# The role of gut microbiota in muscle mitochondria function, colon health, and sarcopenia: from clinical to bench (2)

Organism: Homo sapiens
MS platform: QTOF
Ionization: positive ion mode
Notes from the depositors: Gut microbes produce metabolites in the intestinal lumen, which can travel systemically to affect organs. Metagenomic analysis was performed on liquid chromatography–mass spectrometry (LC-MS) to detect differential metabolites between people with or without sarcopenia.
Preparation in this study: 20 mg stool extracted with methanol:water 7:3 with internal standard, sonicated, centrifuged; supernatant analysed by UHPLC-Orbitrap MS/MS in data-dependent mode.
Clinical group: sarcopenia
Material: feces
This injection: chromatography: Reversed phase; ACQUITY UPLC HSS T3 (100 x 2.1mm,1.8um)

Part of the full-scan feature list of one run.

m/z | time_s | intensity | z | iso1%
577.406 | 557 | 5.4e2 | - | -
519.327 | 557 | 5.2e2 | - | -
499.302 | 557 | 4.9e2 | - | -
459.308 | 557 | 4.5e2 | - | -
457.290 | 557 | 4.5e2 | - | -
557.380 | 557 | 4.3e2 | - | -
517.348 | 557 | 4.2e2 | - | -
523.360 | 557 | 4.0e2 | - | -
591.384 | 557 | 3.7e2 | - | -
515.369 | 557 | 3.3e2 | - | -
533.379 | 557 | 3.0e2 | - | -
507.366 | 557 | 4.4e2 | - | -
497.359 | 557 | 4.2e2 | - | -
551.391 | 557 | 3.1e2 | - | -
571.359 | 557 | 2.9e2 | - | -
499.375 | 558 | 1.1e3 | - | -
356.222 | 558 | 5.7e2 | - | -
298.273 | 558 | 5.0e2 | - | -
433.293 | 558 | 3.0e2 | - | -
441.371 | 558 | 4.4e2 | - | -
320.254 | 558 | 4.3e2 | - | -
205.143 | 560 | 7.2e2 | - | -
326.305 | 560 | 5.6e2 | - | -
387.216 | 560 | 5.4e2 | - | -
409.198 | 560 | 5.3e2 | - | -
419.279 | 560 | 3.1e2 | - | -
158.964 | 560 | 3.0e2 | - | -
532.337 | 561 | 5.8e2 | 1 | 49
405.298 | 561 | 1.4e3 | 1 | 26
163.133 | 561 | 5.1e2 | - | -
422.327 | 561 | 4.0e2 | - | -
305.283 | 561 | 2.9e2 | - | -
427.281 | 562 | 7.8e2 | - | -
527.333 | 562 | 3.2e2 | - | -
81.070 | 562 | 3.4e2 | - | -
465.355 | 563 | 3.7e2 | - | -
391.247 | 563 | 3.2e2 | - | -
497.323 | 563 | 5.9e2 | - | -
491.372 | 563 | 4.4e2 | - | -
439.321 | 563 | 3.0e2 | - | -
508.277 | 564 | 4.4e2 | - | -
618.428 | 564 | 4.0e2 | - | -
457.331 | 564 | 3.7e2 | - | -
344.222 | 565 | 1.4e3 | - | -
459.309 | 566 | 3.1e2 | - | -
375.251 | 567 | 5.2e2 | - | -
335.259 | 567 | 3.7e2 | - | -
475.303 | 567 | 3.2e2 | - | -
353.269 | 567 | 8.0e2 | - | -
443.276 | 568 | 3.8e2 | - | -
529.889 | 568 | 5.5e2 | - | -
87.044 | 569 | 1.7e3 | - | -
439.357 | 569 | 5.0e2 | - | -
501.354 | 570 | 8.9e2 | - | -
425.341 | 570 | 5.4e2 | - | -
80.948 | 570 | 4.2e2 | - | -
415.284 | 570 | 3.4e2 | - | -
293.211 | 571 | 3.1e2 | - | -
443.351 | 571 | 9.0e2 | - | -
444.354 | 571 | 4.4e2 | - | -
157.974 | 572 | 3.3e2 | - | -
527.332 | 572 | 3.0e2 | - | -
163.148 | 573 | 9.8e2 | - | -
271.241 | 573 | 4.1e2 | - | -
109.101 | 573 | 9.0e2 | - | -
81.070 | 573 | 7.4e2 | - | -
95.085 | 573 | 6.7e2 | - | -
149.132 | 573 | 6.3e2 | - | -
177.164 | 573 | 5.9e2 | - | -
217.196 | 573 | 5.8e2 | - | -
289.252 | 573 | 5.3e2 | - | -
123.117 | 573 | 3.3e2 | - | -
149.023 | 574 | 1.2e3 | - | -
279.159 | 574 | 9.1e2 | - | -
301.141 | 574 | 7.6e2 | - | -
445.331 | 574 | 7.3e2 | - | -
338.316 | 575 | 3.6e2 | - | -
441.335 | 576 | 3.8e2 | - | -
207.159 | 576 | 3.1e2 | - | -
452.315 | 576 | 1.0e3 | 1 | 41
474.294 | 576 | 4.7e2 | - | -
482.404 | 577 | 3.3e2 | - | -
499.375 | 577 | 1.0e3 | 1 | 37
104.993 | 577 | 7.2e2 | - | -
459.346 | 577 | 3.5e2 | - | -
459.383 | 577 | 3.1e2 | - | -
277.180 | 578 | 1.5e3 | - | -
341.232 | 578 | 1.2e3 | - | -
358.259 | 578 | 8.1e2 | - | -
229.141 | 579 | 3.6e2 | - | -
252.232 | 579 | 1.1e3 | - | -
464.341 | 579 | 3.6e2 | - | -
590.309 | 580 | 4.4e2 | - | -
277.215 | 580 | 2.9e2 | - | -
353.267 | 581 | 4.6e2 | - | -
295.226 | 581 | 3.8e2 | - | -
463.340 | 582 | 6.3e2 | - | -
441.372 | 582 | 5.2e2 | - | -
500.379 | 582 | 4.2e2 | - | -
441.260 | 582 | 3.4e2 | - | -
158.964 | 582 | 3.1e2 | - | -
471.307 | 582 | 5.8e2 | - | -
461.324 | 582 | 3.9e2 | - | -
501.318 | 583 | 1.1e3 | - | -
477.318 | 583 | 5.9e2 | - | -
507.365 | 583 | 4.4e2 | - | -
545.341 | 583 | 4.3e2 | - | -
517.349 | 583 | 4.3e2 | - | -
421.346 | 583 | 4.1e2 | - | -
645.432 | 583 | 3.6e2 | - | -
486.327 | 583 | 3.5e2 | - | -
591.383 | 583 | 3.0e2 | - | -
529.349 | 583 | 1.3e3 | - | -
557.380 | 583 | 1.3e3 | 1 | 37
575.390 | 583 | 1.0e3 | - | -
551.391 | 583 | 6.4e2 | - | -
555.365 | 583 | 5.3e2 | - | -
647.447 | 583 | 5.1e2 | - | -
483.308 | 583 | 4.7e2 | - | -
631.452 | 583 | 4.4e2 | - | -
441.334 | 583 | 3.7e2 | - | -
550.378 | 583 | 2.9e2 | - | -
479.344 | 584 | 7.2e2 | - | -
603.422 | 584 | 5.5e2 | - | -
898.491 | 584 | 4.4e2 | - | -
519.326 | 584 | 3.6e2 | - | -
341.284 | 584 | 1.1e3 | - | -
481.361 | 584 | 8.4e2 | 1 | 30
457.327 | 584 | 3.8e2 | - | -
775.583 | 585 | 1.6e3 | 1 | 51
540.400 | 585 | 1.0e3 | 1 | 35
456.275 | 585 | 9.5e2 | - | -
344.279 | 585 | 6.2e2 | - | -
493.328 | 585 | 6.1e2 | - | -
587.434 | 585 | 5.6e2 | - | -
617.474 | 585 | 3.8e2 | - | -
471.345 | 585 | 3.4e2 | - | -
366.261 | 585 | 1.0e3 | - | -
520.371 | 585 | 7.2e2 | - | -
578.356 | 585 | 5.2e2 | - | -
549.375 | 586 | 8.9e2 | - | -
897.489 | 586 | 7.0e2 | - | -
515.329 | 586 | 3.7e2 | - | -
605.437 | 586 | 3.6e2 | - | -
597.448 | 586 | 3.3e2 | - | -
475.301 | 586 | 3.0e2 | - | -
487.339 | 586 | 6.9e2 | - | -
547.358 | 586 | 6.7e2 | - | -
521.342 | 586 | 5.9e2 | - | -
527.334 | 586 | 5.9e2 | - | -
573.374 | 586 | 5.3e2 | - | -
511.339 | 586 | 4.8e2 | - | -
576.394 | 586 | 3.9e2 | - | -
502.322 | 586 | 3.7e2 | - | -
560.399 | 586 | 3.4e2 | - | -
577.406 | 587 | 9.0e2 | - | -
530.353 | 587 | 5.4e2 | - | -
649.458 | 587 | 3.4e2 | - | -
479.335 | 587 | 5.3e2 | - | -
629.436 | 587 | 4.4e2 | - | -
465.356 | 587 | 3.4e2 | - | -
579.420 | 587 | 3.3e2 | - | -
467.239 | 588 | 4.8e2 | - | -
517.387 | 588 | 4.2e2 | - | -
295.227 | 588 | 4.4e2 | - | -
445.259 | 588 | 3.9e2 | - | -
421.339 | 588 | 3.5e2 | - | -
592.323 | 588 | 3.2e2 | - | -
277.215 | 589 | 3.4e2 | - | -
423.361 | 589 | 2.9e2 | - | -
205.143 | 589 | 6.1e2 | - | -
475.341 | 589 | 3.7e2 | - | -
491.372 | 590 | 5.1e2 | - | -
428.372 | 590 | 4.4e2 | - | -
405.263 | 590 | 6.9e2 | - | -
297.242 | 590 | 6.3e2 | - | -
319.224 | 590 | 5.1e2 | - | -
314.268 | 590 | 4.2e2 | - | -
104.993 | 590 | 3.3e2 | - | -
283.263 | 591 | 1.4e3 | - | -
345.237 | 591 | 9.1e2 | - | -
529.889 | 591 | 5.3e2 | - | -
590.424 | 591 | 3.5e2 | - | -
461.362 | 591 | 3.3e2 | - | -
372.289 | 591 | 4.7e2 | - | -
533.430 | 591 | 3.5e2 | - | -
595.348 | 591 | 3.5e2 | - | -
369.347 | 592 | 5.5e2 | - | -
81.070 | 592 | 3.2e2 | - | -
391.329 | 593 | 3.4e2 | - | -
425.340 | 593 | 3.0e2 | - | -
349.273 | 594 | 8.3e2 | - | -
576.395 | 594 | 3.1e2 | - | -
533.380 | 594 | 9.7e2 | 1 | 29
493.387 | 594 | 4.6e2 | - | -
497.359 | 594 | 4.4e2 | - | -
511.339 | 594 | 4.0e2 | - | -
527.332 | 594 | 3.9e2 | - | -
570.456 | 594 | 2.9e2 | - | -
629.437 | 594 | 2.9e2 | - | -
530.353 | 595 | 2.9e2 | - | -
457.292 | 595 | 1.6e3 | 1 | 26
559.396 | 595 | 1.0e3 | - | -
417.299 | 595 | 6.8e2 | - | -
532.368 | 595 | 5.6e2 | - | -
647.448 | 595 | 3.6e2 | - | -
457.327 | 595 | 3.4e2 | - | -
502.368 | 595 | 3.1e2 | - | -
324.289 | 596 | 1.0e3 | - | -
417.336 | 596 | 5.2e2 | - | -
631.452 | 596 | 3.6e2 | - | -
455.314 | 596 | 3.5e2 | - | -
558.384 | 596 | 3.2e2 | - | -
489.356 | 596 | 3.0e2 | - | -
595.396 | 596 | 4.4e2 | - | -
560.399 | 597 | 3.2e2 | - | -
87.044 | 597 | 1.5e3 | - | -
592.324 | 598 | 1.2e3 | 1 | 42
228.129 | 598 | 4.6e2 | - | -
552.272 | 598 | 7.9e2 | - | -
461.361 | 598 | 3.4e2 | - | -
688.518 | 599 | 6.2e2 | - | -
427.245 | 599 | 9.2e2 | - | -
391.281 | 599 | 3.3e2 | - | -
390.276 | 600 | 5.8e2 | - | -
339.252 | 600 | 3.8e2 | - | -
305.245 | 600 | 4.7e2 | - | -
229.142 | 600 | 3.4e2 | - | -
80.948 | 600 | 3.1e2 | - | -
644.493 | 601 | 9.3e2 | - | -
427.354 | 601 | 5.1e2 | - | -
104.993 | 601 | 4.0e2 | - | -
158.964 | 601 | 3.0e2 | - | -
509.383 | 602 | 3.5e2 | - | -
524.400 | 602 | 3.3e2 | - | -
369.348 | 602 | 5.4e2 | - | -
600.467 | 603 | 1.2e3 | - | -
455.350 | 603 | 1.1e3 | 1 | 31
497.360 | 603 | 3.3e2 | - | -
645.496 | 603 | 3.2e2 | - | -
605.428 | 603 | 4.4e2 | - | -
419.278 | 604 | 1.0e3 | - | -
441.261 | 604 | 1.1e3 | - | -
601.470 | 604 | 4.9e2 | - | -
323.294 | 605 | 4.9e2 | - | -
281.247 | 605 | 1.1e3 | - | -
363.287 | 605 | 4.2e2 | - | -
343.222 | 606 | 1.2e3 | - | -
299.258 | 606 | 1.1e3 | - | -
429.341 | 606 | 6.3e2 | - | -
407.363 | 606 | 7.4e2 | - | -
702.498 | 607 | 6.5e2 | - | -
478.353 | 607 | 6.3e2 | - | -
561.397 | 607 | 6.2e2 | - | -
486.326 | 607 | 5.6e2 | - | -
483.308 | 607 | 5.0e2 | - | -
466.353 | 607 | 6.4e2 | - | -
557.445 | 607 | 5.3e2 | - | -
471.307 | 607 | 4.3e2 | - | -
427.320 | 608 | 3.1e2 | - | -
658.472 | 608 | 1.2e3 | 1 | 35
517.371 | 608 | 8.6e2 | - | -
663.429 | 608 | 4.8e2 | - | -
504.337 | 608 | 3.1e2 | - | -
614.446 | 609 | 1.3e3 | 1 | 39
473.344 | 609 | 1.1e3 | 1 | 27
484.363 | 610 | 7.0e2 | - | -
619.403 | 610 | 6.2e2 | - | -
575.386 | 610 | 4.0e2 | - | -
429.319 | 610 | 1.5e3 | 1 | 21
489.318 | 610 | 5.6e2 | - | -
614.481 | 610 | 3.5e2 | - | -
430.320 | 610 | 3.4e2 | - | -
570.420 | 611 | 5.3e2 | - | -
107.967 | 611 | 4.8e2 | - | -
89.060 | 611 | 4.1e2 | - | -
223.169 | 612 | 3.9e2 | - | -
239.149 | 612 | 3.5e2 | - | -
441.371 | 612 | 3.0e2 | - | -
363.310 | 612 | 2.9e2 | - | -
380.337 | 612 | 1.1e3 | - | -
719.403 | 612 | 5.6e2 | 1 | 51
485.364 | 612 | 3.6e2 | - | -
385.292 | 613 | 7.9e2 | - | -
425.340 | 613 | 4.3e2 | - | -
461.362 | 613 | 1.3e3 | 1 | 39
443.350 | 613 | 1.2e3 | 1 | 39
618.427 | 614 | 1.2e3 | 1 | 63
151.096 | 614 | 3.1e2 | - | -
632.451 | 614 | 7.4e2 | 1 | 49
637.406 | 614 | 7.3e2 | - | -
229.141 | 614 | 3.5e2 | - | -
163.133 | 616 | 4.1e2 | - | -
574.318 | 616 | 4.7e2 | - | -
401.268 | 617 | 4.3e2 | - | -
358.331 | 618 | 4.0e2 | - | -
519.403 | 618 | 6.0e2 | - | -
471.308 | 619 | 3.0e2 | - | -
360.293 | 620 | 5.4e2 | - | -
448.354 | 620 | 8.1e2 | - | -
447.346 | 620 | 3.3e2 | - | -
431.351 | 621 | 1.6e3 | - | -
429.331 | 621 | 7.2e2 | - | -
280.263 | 621 | 7.0e2 | - | -
469.328 | 621 | 3.4e2 | - | -
441.297 | 621 | 1.4e3 | 1 | 27
436.341 | 621 | 9.4e2 | - | -
540.441 | 621 | 4.5e2 | - | -
507.366 | 622 | 3.9e2 | - | -
489.356 | 622 | 3.6e2 | - | -
358.332 | 622 | 3.3e2 | - | -
223.169 | 623 | 4.1e2 | - | -
89.060 | 623 | 3.4e2 | - | -
403.283 | 623 | 1.7e3 | - | -
158.964 | 623 | 3.2e2 | - | -
487.339 | 623 | 2.9e2 | - | -
300.290 | 624 | 1.1e3 | - | -
533.381 | 624 | 8.1e2 | 1 | 38
426.274 | 624 | 6.5e2 | - | -
425.341 | 624 | 3.8e2 | - | -
631.452 | 624 | 3.3e2 | - | -
423.362 | 624 | 3.1e2 | - | -
501.355 | 624 | 4.5e2 | - | -
493.388 | 624 | 4.4e2 | - | -
513.355 | 624 | 3.5e2 | - | -
511.398 | 624 | 3.4e2 | - | -
532.369 | 625 | 3.4e2 | - | -
509.382 | 625 | 2.9e2 | - | -
421.378 | 625 | 4.3e2 | - | -
491.372 | 625 | 4.0e2 | - | -
366.337 | 625 | 3.7e2 | - | -
600.416 | 626 | 1.4e3 | 1 | 40
427.356 | 626 | 6.2e2 | - | -
538.386 | 626 | 5.9e2 | - | -
455.312 | 626 | 4.1e2 | - | -
605.436 | 626 | 3.1e2 | - | -
618.427 | 627 | 1.4e3 | - | -
163.133 | 627 | 3.2e2 | - | -
537.249 | 628 | 1.1e3 | 1 | 32
617.418 | 628 | 3.4e2 | - | -
939.576 | 629 | 7.5e2 | 1 | 49
790.587 | 630 | 3.2e2 | - | -
358.331 | 630 | 4.0e2 | - | -
223.169 | 630 | 3.7e2 | - | -
352.321 | 631 | 5.1e2 | - | -
617.473 | 631 | 4.7e2 | - | -
617.334 | 631 | 5.9e2 | - | -
507.365 | 631 | 3.3e2 | - | -
693.432 | 632 | 6.5e2 | - | -
746.560 | 632 | 6.5e2 | - | -
631.453 | 632 | 3.6e2 | - | -
492.368 | 632 | 7.9e2 | - | -
571.398 | 632 | 7.0e2 | - | -
493.386 | 632 | 3.7e2 | - | -
463.341 | 633 | 5.3e2 | - | -
403.282 | 633 | 3.6e2 | - | -
497.323 | 633 | 3.5e2 | - | -
475.341 | 633 | 2.9e2 | - | -
485.323 | 633 | 1.1e3 | 1 | 39
357.279 | 633 | 1.0e3 | - | -
519.403 | 633 | 4.3e2 | - | -
381.300 | 634 | 1.1e3 | - | -
702.534 | 634 | 1.0e3 | 1 | 42
383.363 | 635 | 1.5e3 | 1 | 27
405.345 | 635 | 7.2e2 | - | -
663.461 | 635 | 4.7e2 | - | -
521.419 | 635 | 7.9e2 | 1 | 42
403.237 | 635 | 4.4e2 | - | -
561.410 | 636 | 6.1e2 | - | -
367.282 | 636 | 9.6e2 | - | -
413.305 | 636 | 4.0e2 | - | -
497.361 | 637 | 3.9e2 | - | -
637.406 | 637 | 1.5e3 | 1 | 34
455.351 | 637 | 5.9e2 | - | -
515.371 | 637 | 4.6e2 | - | -
615.423 | 637 | 4.3e2 | - | -
441.371 | 637 | 3.3e2 | - | -
423.362 | 638 | 7.3e2 | - | -
441.335 | 638 | 3.1e2 | - | -
617.419 | 639 | 3.7e2 | - | -
572.462 | 639 | 2.9e2 | - | -
531.385 | 639 | 1.4e3 | - | -
575.412 | 639 | 9.7e2 | - | -
609.295 | 639 | 3.5e2 | - | -
527.434 | 640 | 1.3e3 | - | -
672.488 | 640 | 5.0e2 | - | -
326.306 | 640 | 4.8e2 | - | -
327.201 | 640 | 3.0e2 | - | -
746.561 | 640 | 3.0e2 | - | -
628.462 | 641 | 4.1e2 | - | -
576.417 | 642 | 3.3e2 | - | -
372.347 | 642 | 7.1e2 | - | -
283.175 | 642 | 4.5e2 | - | -
195.122 | 643 | 6.0e2 | - | -
427.356 | 643 | 4.5e2 | - | -
513.354 | 643 | 3.7e2 | - | -
528.435 | 643 | 3.3e2 | - | -
439.382 | 643 | 1.1e3 | - | -
395.356 | 643 | 6.3e2 | - | -
400.311 | 643 | 4.3e2 | - | -
